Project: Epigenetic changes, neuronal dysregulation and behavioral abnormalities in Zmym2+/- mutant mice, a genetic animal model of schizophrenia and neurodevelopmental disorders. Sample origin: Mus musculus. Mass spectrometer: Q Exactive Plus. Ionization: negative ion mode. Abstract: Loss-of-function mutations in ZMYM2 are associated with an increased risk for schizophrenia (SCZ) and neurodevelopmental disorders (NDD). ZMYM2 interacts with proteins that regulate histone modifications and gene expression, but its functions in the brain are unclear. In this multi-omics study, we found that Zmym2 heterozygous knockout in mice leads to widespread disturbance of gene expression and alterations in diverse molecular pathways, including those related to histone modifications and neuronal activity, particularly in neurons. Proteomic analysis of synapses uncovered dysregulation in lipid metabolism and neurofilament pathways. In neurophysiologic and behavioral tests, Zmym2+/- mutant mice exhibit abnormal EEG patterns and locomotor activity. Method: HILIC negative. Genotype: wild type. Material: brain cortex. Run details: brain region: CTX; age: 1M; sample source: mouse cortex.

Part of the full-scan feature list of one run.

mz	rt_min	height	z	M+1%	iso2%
108.046	1.81	4.3e5	-	-	-
149.995	1.81	1.8e5	-	-	-
583.383	1.82	1.7e5	1	33	-
110.021	1.82	1.1e5	-	-	-
82.030	1.83	1.3e6	-	-	-
555.351	1.83	8.7e5	-	-	-
480.310	1.83	4.1e5	-	-	-
130.944	1.83	2.5e5	-	-	-
328.040	1.83	2.1e5	-	-	-
83.025	1.83	1.1e5	-	-	-
395.023	1.83	1.1e5	-	-	-
73.029	1.83	4.1e5	-	-	-
96.045	1.83	1.5e5	-	-	-
319.079	1.83	1.2e5	-	-	-
540.331	1.83	1.1e5	-	-	-
133.051	1.83	1.1e5	-	-	-
123.056	1.84	2.8e5	-	-	-
127.015	1.84	1.2e5	-	-	-
243.073	1.84	6.9e5	-	-	-
76.970	1.85	1.3e6	-	-	-
556.354	1.85	1.7e5	-	-	-
131.035	1.85	1.3e5	-	-	-
552.331	1.85	1.3e5	-	-	-
105.019	1.85	1.1e5	-	-	-
101.024	1.86	1.1e6	-	-	-
100.934	1.86	3.7e5	-	-	-
94.981	1.86	5.5e5	-	-	-
124.040	1.86	3.5e5	-	-	-
95.997	1.89	3.3e5	-	-	-
76.970	1.89	1.5e6	-	-	-
71.014	1.89	8.6e5	-	-	-
131.035	1.89	1.3e5	-	-	-
97.988	1.90	9.1e5	-	-	-
85.030	1.90	4.0e5	-	-	-
145.014	1.91	1.7e5	-	-	-
99.006	1.91	1.5e5	-	-	-
73.029	1.92	3.5e5	-	-	-
76.970	1.93	1.4e6	-	-	-
71.014	1.94	9.5e5	1	5	-
90.986	1.94	5.8e5	-	-	-
129.020	1.94	1.4e5	-	-	-
97.988	1.94	9.4e5	-	-	-
85.030	1.95	4.9e5	-	-	-
127.015	1.95	1.1e5	-	-	-
182.012	1.95	1.1e5	-	-	-
95.997	1.95	3.0e5	-	-	-
116.973	1.96	1.3e5	-	-	-
123.057	1.97	2.4e5	-	-	-
148.991	1.97	1.2e5	-	-	-
73.030	1.97	3.8e5	-	-	-
276.943	1.97	1.5e5	-	-	-
97.988	1.98	9.2e5	-	-	-
85.030	1.98	4.7e5	-	-	-
125.047	1.98	1.4e5	-	-	-
95.997	1.98	3.5e5	-	-	-
136.937	1.98	1.7e5	-	-	-
108.996	1.99	1.2e6	-	-	-
94.981	1.99	7.0e5	-	-	-
123.012	1.99	2.8e5	-	-	-
123.057	1.99	2.6e5	-	-	-
119.947	1.99	1.5e5	-	-	-
143.992	1.99	1.3e5	-	-	-
77.970	1.99	1.1e5	-	-	-
71.014	2.00	8.9e5	-	-	-
146.966	2.01	8.5e5	-	-	-
257.047	2.01	1.1e5	-	-	-
90.986	2.01	6.7e5	-	-	-
149.995	2.01	1.5e5	-	-	-
73.030	2.02	3.9e5	-	-	-
254.961	2.02	1.5e5	-	-	-
125.047	2.03	2.8e5	-	-	-
163.061	2.05	5.0e5	1	8	7
125.047	2.05	3.9e5	-	-	-
253.093	2.05	2.6e5	1	15	-
257.090	2.05	2.6e5	-	-	-
217.049	2.05	1.1e5	-	-	-
201.989	2.06	1.2e5	1	18	-
94.981	2.06	7.0e5	-	-	-
119.035	2.06	6.4e5	-	-	-
85.030	2.06	4.0e5	-	-	-
73.030	2.06	3.9e5	-	-	-
123.012	2.06	2.9e5	-	-	-
100.934	2.06	2.7e5	-	-	-
272.063	2.07	1.5e5	-	-	-
75.009	2.07	1.4e5	-	-	-
182.075	2.07	8.8e5	1	19	-
95.997	2.07	3.4e5	-	-	-
305.082	2.08	2.4e5	1	28	-
209.067	2.09	3.7e5	1	10	-
155.010	2.10	1.1e6	-	-	-
136.937	2.10	1.3e5	-	-	-
151.040	2.11	3.9e5	-	-	-
71.014	2.11	9.1e5	-	-	-
90.986	2.11	6.0e5	-	-	-
95.997	2.11	3.3e5	-	-	-
100.934	2.11	2.8e5	-	-	-
123.012	2.11	2.4e5	-	-	-
108.996	2.11	1.0e6	-	-	-
75.009	2.11	1.4e5	-	-	-
97.030	2.11	1.2e5	-	-	-
146.966	2.12	7.7e5	-	-	-
245.044	2.12	2.8e5	-	-	-
123.057	2.12	2.7e5	-	-	-
247.041	2.13	1.1e5	-	-	-
109.041	2.14	8.0e5	-	-	-
141.017	2.15	1.3e6	-	-	-
95.997	2.15	4.3e5	1	4	-
136.937	2.15	1.4e5	-	-	-
122.976	2.15	1.5e5	-	-	-
91.030	2.15	1.3e5	-	-	-
134.047	2.16	8.0e5	-	-	-
179.056	2.16	3.9e5	1	9	-
73.030	2.16	3.7e5	-	-	-
95.014	2.16	1.1e5	-	-	-
109.041	2.17	9.9e5	-	-	-
85.030	2.17	4.5e5	-	-	-
110.036	2.17	3.1e5	-	-	-
346.064	2.17	2.2e5	-	-	-
226.063	2.17	2.0e5	1	16	-
324.082	2.17	1.4e5	-	-	-
174.059	2.17	1.2e5	-	-	-
155.010	2.17	1.1e6	-	-	-
71.014	2.17	9.5e5	-	-	-
143.035	2.17	2.3e5	-	-	-
118.981	2.17	1.2e5	-	-	-
81.046	2.18	1.3e5	-	-	-
127.015	2.18	1.2e5	-	-	-
114.031	2.18	2.4e5	-	-	-
97.004	2.19	3.3e5	-	-	-
95.014	2.19	1.1e5	-	-	-
115.921	2.19	1.7e5	-	-	-
76.970	2.19	1.2e6	-	-	-
97.988	2.20	1.0e6	-	-	-
113.025	2.20	8.5e5	-	-	-
152.047	2.20	3.3e5	1	9	-
122.976	2.20	1.8e5	-	-	-
161.046	2.20	1.5e5	-	-	-
76.970	2.20	1.3e6	-	-	-
109.041	2.20	1.1e6	1	6	-
71.014	2.20	9.1e5	-	-	-
95.997	2.20	3.4e5	-	-	-
97.004	2.20	3.1e5	-	-	-
136.937	2.20	1.3e5	-	-	-
182.012	2.20	1.1e5	-	-	-
85.030	2.21	4.8e5	-	-	-
144.067	2.21	1.5e5	-	-	-
114.031	2.21	3.7e5	-	-	-
126.003	2.21	1.3e5	-	-	-
97.988	2.22	1.0e6	1	5	-
131.035	2.22	3.4e5	1	9	-
97.004	2.22	3.4e5	-	-	-
100.934	2.22	2.5e5	-	-	-
221.067	2.22	1.3e5	-	-	-
157.037	2.22	1.2e6	1	5	-
277.051	2.22	1.8e5	-	-	-
302.073	2.22	9.3e5	-	-	-
149.046	2.22	6.2e5	-	-	-
239.078	2.22	6.2e5	-	-	-
215.033	2.22	2.9e5	1	8	-
91.030	2.22	1.2e5	-	-	-
239.040	2.22	1.1e5	-	-	-
182.013	2.23	1.3e5	-	-	-
76.970	2.23	1.1e6	-	-	-
136.937	2.24	1.1e5	-	-	-
95.997	2.24	3.6e5	-	-	-
275.054	2.25	5.0e5	1	11	-
305.082	2.25	1.1e5	-	-	-
135.051	2.26	3.0e5	-	-	-
71.014	2.26	7.2e5	-	-	-
135.045	2.26	1.1e5	-	-	-
114.031	2.26	2.1e5	-	-	-
95.997	2.27	3.5e5	-	-	-
123.012	2.27	1.6e5	-	-	-
97.988	2.28	1.0e6	-	-	-
130.087	2.28	1.3e5	-	-	-
71.014	2.29	6.3e5	-	-	-
75.009	2.29	1.4e5	-	-	-
292.892	2.29	2.2e5	-	-	-
113.025	2.30	5.6e5	-	-	-
95.997	2.30	3.4e5	-	-	-
123.057	2.30	2.2e5	-	-	-
97.988	2.31	1.1e6	-	-	-
73.030	2.32	3.0e5	-	-	-
131.035	2.32	2.4e5	-	-	-
76.970	2.32	1.4e6	-	-	-
90.986	2.32	4.7e5	-	-	-
136.937	2.33	1.5e5	-	-	-
182.013	2.33	1.3e5	-	-	-
127.015	2.34	1.2e5	-	-	-
155.010	2.34	1.2e6	-	-	-
95.997	2.34	3.6e5	-	-	-
100.934	2.34	2.2e5	-	-	-
136.937	2.35	1.3e5	-	-	-
182.013	2.36	1.1e5	-	-	-
119.035	2.36	1.4e5	-	-	-
153.031	2.37	8.4e5	1	7	-
182.029	2.37	1.3e5	-	-	-
175.051	2.37	1.1e5	-	-	-
136.937	2.37	1.3e5	-	-	-
73.030	2.38	2.6e5	-	-	-
